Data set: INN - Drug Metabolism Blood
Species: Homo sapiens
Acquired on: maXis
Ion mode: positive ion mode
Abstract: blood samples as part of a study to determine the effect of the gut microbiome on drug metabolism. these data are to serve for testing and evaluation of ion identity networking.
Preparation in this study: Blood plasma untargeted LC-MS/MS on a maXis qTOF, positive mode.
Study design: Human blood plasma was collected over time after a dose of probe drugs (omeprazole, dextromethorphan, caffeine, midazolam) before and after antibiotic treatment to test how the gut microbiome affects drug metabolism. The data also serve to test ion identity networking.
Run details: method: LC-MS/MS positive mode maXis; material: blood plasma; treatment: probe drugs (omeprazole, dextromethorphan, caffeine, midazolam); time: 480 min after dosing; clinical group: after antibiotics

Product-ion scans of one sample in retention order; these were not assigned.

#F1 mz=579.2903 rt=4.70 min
strong (>30%): 301.143
medium (5-30%): 215.213 245.136 302.145 306.225 320.155 357.226 480.029 577.413
weak (<5%): 297.120 303.165 319.154 412.762 510.292 516.179 534.186 535.517 576.401

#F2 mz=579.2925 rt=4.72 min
strong (>30%): 301.142
medium (5-30%): 78.019 258.906 272.076 302.143 303.143 306.113 317.200 319.236 341.294 461.156 538.309 546.287 576.331 577.354 577.391
weak (<5%): 381.291 506.864

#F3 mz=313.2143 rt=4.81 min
strong (>30%): 313.213
medium (5-30%): 107.050 163.148 183.143 203.873 255.127
weak (<5%): 219.141

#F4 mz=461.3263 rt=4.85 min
strong (>30%): 459.315 461.323
medium (5-30%): 119.086 157.099 158.971 171.119 188.114 191.176 233.154 245.100 278.225 281.217 293.249 329.211 345.238 429.350 439.203 442.331

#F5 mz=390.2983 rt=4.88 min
strong (>30%): 390.299
medium (5-30%): 130.997 147.120 195.976 213.161 226.172 243.208 281.225 283.730 306.214 318.282 343.224 345.275 345.989 349.194 355.262 374.269 375.293

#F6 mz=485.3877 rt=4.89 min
strong (>30%): 95.051 133.102 173.132 186.143 187.142 272.177 273.230 291.233 295.179 305.254 307.223 307.256 308.263 345.237 386.205 403.360 431.351 483.300

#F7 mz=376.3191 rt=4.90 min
strong (>30%): 376.321
medium (5-30%): 82.944 115.963 135.116 178.094 190.049 203.051 259.210 281.168 317.207 342.240 343.218 355.219 356.335 359.266
weak (<5%): 371.307

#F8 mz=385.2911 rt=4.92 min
strong (>30%): 385.293
medium (5-30%): 113.129 175.145 196.872 236.192 272.974 291.353 297.272 311.241 315.203 321.043 323.820 324.325 326.305 341.018 365.860 368.020 383.284

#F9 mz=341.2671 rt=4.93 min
strong (>30%): 341.267
weak (<5%): 105.062 111.081 112.099 131.090 177.130 230.170 231.177 282.277 283.266 284.858 295.274 339.226

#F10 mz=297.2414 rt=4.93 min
strong (>30%): 297.239
medium (5-30%): 95.089 129.091 131.104 136.009 149.134 151.118 163.151 189.161 203.098 205.175 228.234 245.239 261.260 263.252 275.258 279.232 295.264

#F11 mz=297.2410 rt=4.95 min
strong (>30%): 297.243
medium (5-30%): 111.114 125.097 133.104 139.150 147.122 149.119 165.123 171.079 196.098 197.113 231.082 245.217 248.154 257.048 275.259 277.216 278.148

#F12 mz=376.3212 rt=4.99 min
strong (>30%): 376.321
medium (5-30%): 132.988 175.146 213.131 227.155 261.185 281.994 331.297 338.181 338.240 342.318 347.296
weak (<5%): 80.950 316.133

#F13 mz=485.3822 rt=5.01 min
strong (>30%): 163.147 171.137 172.140 241.203 263.245 281.240 299.250 300.258 307.266 331.258 344.233 403.354 404.359 423.344 424.350 431.358 449.360 482.360

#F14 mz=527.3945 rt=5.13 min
strong (>30%): 527.391
medium (5-30%): 175.151 187.148 201.057 262.011 274.198 351.249 360.299 367.152 383.002 389.338 430.338 432.365 448.339 449.232 524.542 525.290 525.343

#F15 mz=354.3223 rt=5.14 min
strong (>30%): 313.293 331.305 354.327
medium (5-30%): 75.029 76.993 89.042 101.043 111.118 113.077 117.071 118.078 133.105 304.323 311.278 332.310 338.342 339.348 352.325

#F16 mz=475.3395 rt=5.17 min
strong (>30%): 475.335
medium (5-30%): 105.952 109.067 123.116 135.113 147.119 226.091 281.105 281.250 289.251 307.254 315.243 316.995 401.338 431.397 432.257 473.246 473.327

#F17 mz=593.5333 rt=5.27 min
strong (>30%): 575.522 593.531
medium (5-30%): 139.072 139.113 181.089 279.232 280.241 313.258 314.182 333.282 535.349 556.259 557.399 557.444 576.528 577.529 590.461 591.427

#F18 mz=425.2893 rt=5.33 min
strong (>30%): 387.331 425.290
medium (5-30%): 121.081 168.982 179.110 207.258 258.734 294.232 317.327 361.308 365.346 368.800 379.316 381.349 393.352 404.284 408.347 423.343

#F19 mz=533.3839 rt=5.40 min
strong (>30%): 253.138 533.384
medium (5-30%): 110.875 131.090 132.006 143.074 151.114 167.035 250.167 255.152 277.143 363.294 476.283 494.330 517.392 519.404 531.393 531.419

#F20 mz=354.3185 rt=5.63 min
strong (>30%): 331.298 354.323
medium (5-30%): 90.976 97.103 99.061 113.127 117.078 144.091 165.098 167.104 168.189 173.144 272.946 301.248 313.285 314.300 332.308 350.323

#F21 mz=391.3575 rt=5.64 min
strong (>30%): 391.358
medium (5-30%): 85.101 112.124 123.117 129.100 133.101 157.131 177.127 215.898 219.206 241.215 249.258 261.253 265.186 266.216 308.003 355.345 369.854

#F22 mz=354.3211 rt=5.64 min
strong (>30%): 313.290 331.305
medium (5-30%): 93.036 101.041 113.075 117.077 126.135 131.090 147.084 148.089 155.124 185.046 230.146 284.255 297.175 332.304 349.328 351.838

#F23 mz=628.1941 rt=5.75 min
strong (>30%): 223.064 331.101 355.069 356.072 371.103 372.102
medium (5-30%): 281.048 285.012 297.086 299.062 357.067 373.099 389.188 391.201 393.191 429.089 445.126 446.114

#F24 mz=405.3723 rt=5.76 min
strong (>30%): 405.376
medium (5-30%): 117.071 123.116 133.101 137.138 141.091 151.152 152.152 181.127 239.267 279.222 307.282 322.286 335.167 377.168 387.390 403.277 403.348

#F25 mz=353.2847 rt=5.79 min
strong (>30%): 114.084 131.060 131.086 137.058 145.104 146.104 173.134 283.251 312.281 331.302 351.238
medium (5-30%): 98.099 98.986 133.096 233.079 313.289 346.914 351.155

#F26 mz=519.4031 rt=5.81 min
strong (>30%): 239.162 519.405
medium (5-30%): 240.167 303.226 304.235 517.382
weak (<5%): 83.087 191.180 203.179 237.147 264.241 283.913 321.241 391.361 459.430 505.418 516.249 517.183

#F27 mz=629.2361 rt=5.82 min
strong (>30%): 331.103 629.233
medium (5-30%): 332.109 343.103 344.102 626.337
weak (<5%): 117.074 167.058 196.976 228.040 251.125 284.117 317.121 355.074 365.179 392.205 469.346 627.459

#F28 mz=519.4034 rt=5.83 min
strong (>30%): 239.162 519.405
medium (5-30%): 240.167 280.184 303.233 503.408 517.387
weak (<5%): 181.124 227.193 249.233 304.230 331.325 349.314 382.321 451.388 505.428

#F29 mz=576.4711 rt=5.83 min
strong (>30%): 261.144 279.232 389.337 435.344 557.460 559.476 573.435 574.457
medium (5-30%): 137.133 151.145 185.119 203.131 265.226 403.361 558.470 560.472 561.479 576.474

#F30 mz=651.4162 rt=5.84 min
strong (>30%): 371.173 651.412
medium (5-30%): 167.037 173.011 198.864 203.021 270.124 300.069 332.132 377.155 391.194 392.356 451.268 486.200 619.433 622.311 648.094 648.456

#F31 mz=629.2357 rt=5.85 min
strong (>30%): 331.104 343.103
medium (5-30%): 196.187 199.021 206.892 219.033 221.220 264.087 299.055 303.827 332.107 371.109 389.376 415.353 627.408 629.236
weak (<5%): 165.123 392.304

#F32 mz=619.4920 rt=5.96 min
strong (>30%): 619.491
medium (5-30%): 339.250 340.254 617.475
weak (<5%): 269.938 331.954 337.234 338.241 477.990 540.007 558.020 616.462

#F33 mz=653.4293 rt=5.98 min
strong (>30%): 373.185 391.197 393.194 653.429
medium (5-30%): 281.248 299.261 317.273 371.172 374.201 375.182 388.205 389.189 392.205 619.422 650.400 651.201 651.395
weak (<5%): 266.847

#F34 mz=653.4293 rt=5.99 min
strong (>30%): 391.200 392.203 393.198 653.429
medium (5-30%): 285.102 299.255 315.245 371.174 372.165 373.181 375.184 388.201 389.188 394.204 569.054 651.370 651.419
weak (<5%): 579.481

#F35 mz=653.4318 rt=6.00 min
strong (>30%): 391.199 393.198 653.429
medium (5-30%): 201.040 230.042 339.183 371.180 373.188 374.193 375.185 389.180 389.216 392.173 392.202 394.189 619.435 650.453 651.369

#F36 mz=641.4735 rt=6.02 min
strong (>30%): 361.231 641.470
medium (5-30%): 209.195 325.202 362.235 363.240 639.448 639.488
weak (<5%): 202.027 256.061 319.269 327.326 362.355 364.173 365.133 525.405 597.397 639.208

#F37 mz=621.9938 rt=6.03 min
strong (>30%): 619.492
medium (5-30%): 339.250 340.252 540.005
weak (<5%): 477.987 558.019 618.475

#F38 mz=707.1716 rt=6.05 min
strong (>30%): 707.168
medium (5-30%): 223.065 241.214 357.071 372.106 373.097
weak (<5%): 178.969 224.051 360.028 371.109 374.096 429.084 445.109 447.119 469.376 507.359 642.397 673.459

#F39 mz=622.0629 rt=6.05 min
strong (>30%): 619.492 620.497
medium (5-30%): 339.251 340.256 540.009
weak (<5%): 475.996 541.011 558.012 619.418

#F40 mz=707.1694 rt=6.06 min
strong (>30%): 707.169
medium (5-30%): 373.100
weak (<5%): 207.036 224.065 268.003 355.068 356.072 357.072 360.036 361.031 371.102 372.101 375.086 429.105 431.082 446.116 447.110 673.387

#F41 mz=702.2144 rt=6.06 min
strong (>30%): 281.050 299.061 355.070 371.102 372.104 429.093
medium (5-30%): 223.060 266.997 285.008 297.082 341.020 356.075 357.068 359.028 373.095 430.092 445.122 663.451

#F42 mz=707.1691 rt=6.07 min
strong (>30%): 707.169
medium (5-30%): 373.101
weak (<5%): 223.063 224.061 225.049 281.054 343.023 355.078 356.069 357.072 359.023 361.029 371.106 372.100 447.112 448.110 641.483 705.412

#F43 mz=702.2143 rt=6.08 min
strong (>30%): 223.064 355.073 356.071 371.101 372.101 429.087 445.118
medium (5-30%): 225.043 281.050 285.008 287.008 299.065 341.020 342.017 359.027 373.107 430.093 663.450

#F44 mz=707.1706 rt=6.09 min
strong (>30%): 707.167
medium (5-30%): 372.104 431.086
weak (<5%): 130.067 177.134 223.070 266.997 286.012 355.067 356.073 357.079 358.068 371.119 373.099 374.102 397.210 432.109 617.464

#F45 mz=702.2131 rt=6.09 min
strong (>30%): 297.082 355.070 356.076 663.459
medium (5-30%): 225.042 281.052 299.066 341.019 359.028 371.109 372.105 429.097 430.100 431.088 559.530 641.472 643.410 664.465

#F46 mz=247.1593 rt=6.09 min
strong (>30%): 124.088
medium (5-30%): 125.089 145.957 148.081 165.122 189.114 206.146 207.135

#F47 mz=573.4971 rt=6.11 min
strong (>30%): 571.436 573.496
medium (5-30%): 95.092 125.099 149.131 165.129 177.166 230.943 279.238 337.255 353.802 376.378 417.324 450.375 511.446 539.437 541.452 559.481

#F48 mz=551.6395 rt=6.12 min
strong (>30%): 551.633
medium (5-30%): 123.117 171.109 237.182 295.227 295.275 296.259 299.303 317.301 449.359 471.461 489.477 497.442 515.447 517.461 533.453 534.456 535.470

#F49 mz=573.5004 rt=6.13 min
strong (>30%): 573.496
medium (5-30%): 173.132 198.865 253.227 263.236 278.218 279.232 281.254 295.221 299.256 383.342 473.297 488.457 513.359 523.452 559.481 571.362 571.466

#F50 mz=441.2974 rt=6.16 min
strong (>30%): 441.300
medium (5-30%): 125.024 138.904 184.885 187.003 189.003 202.897 219.177 253.956 273.970 278.092 349.039 352.676 360.223 377.383 422.116 424.324 439.203

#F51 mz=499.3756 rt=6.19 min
strong (>30%): 499.374
medium (5-30%): 80.948 132.992 166.994 171.011 242.845 291.191 317.199 382.296 382.804 405.240 432.425 441.271 443.396 445.105 457.988 465.315 497.268

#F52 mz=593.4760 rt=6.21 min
strong (>30%): 591.457 593.467
medium (5-30%): 198.851 283.124 294.805 310.313 311.316 317.207 327.338 337.237 338.231 339.251 352.811 405.264 514.657 522.007 548.942 591.005

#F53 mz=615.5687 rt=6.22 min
strong (>30%): 337.241 339.251 557.325
medium (5-30%): 117.960 127.110 142.937 158.964 190.892 206.891 358.753 449.812 450.170 497.342 553.320 559.508 560.540 580.311 613.451

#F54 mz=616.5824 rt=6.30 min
strong (>30%): 317.213 477.981 540.008 616.584
medium (5-30%): 185.950 224.982 227.929 232.923 257.147 288.793 339.252 341.205 343.218 351.979 356.023 451.362 455.898 613.449

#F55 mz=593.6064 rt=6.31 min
strong (>30%): 310.309 327.338 593.599
medium (5-30%): 168.152 176.033 251.248 257.118 283.834 309.327 309.361 311.308 328.335 329.007 337.176 337.229 383.340 482.455 591.041

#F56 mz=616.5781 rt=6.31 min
strong (>30%): 341.204 413.977 616.575
medium (5-30%): 139.075 212.080 228.886 245.110 248.106 269.941 270.922 344.772 447.374 474.897 501.338 513.499 515.209 539.998 608.001

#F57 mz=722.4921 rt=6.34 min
strong (>30%): 685.437
medium (5-30%): 496.273 551.329 607.383 663.451 664.453 686.450
weak (<5%): 384.851 439.210 469.017 589.567 605.354 621.743 636.674 665.450 684.843

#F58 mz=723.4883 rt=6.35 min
strong (>30%): 685.436
medium (5-30%): 551.329 607.384 663.456 664.452 686.444
weak (<5%): 552.335 608.391 665.454 687.447

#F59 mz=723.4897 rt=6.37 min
strong (>30%): 685.438 686.444
medium (5-30%): 551.330 607.394 663.456 664.451 687.442
weak (<5%): 495.265 608.394

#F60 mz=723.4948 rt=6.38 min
strong (>30%): 685.434 686.444
medium (5-30%): 495.269 551.328 607.399 608.387 663.457 664.458
weak (<5%): 665.462 687.449
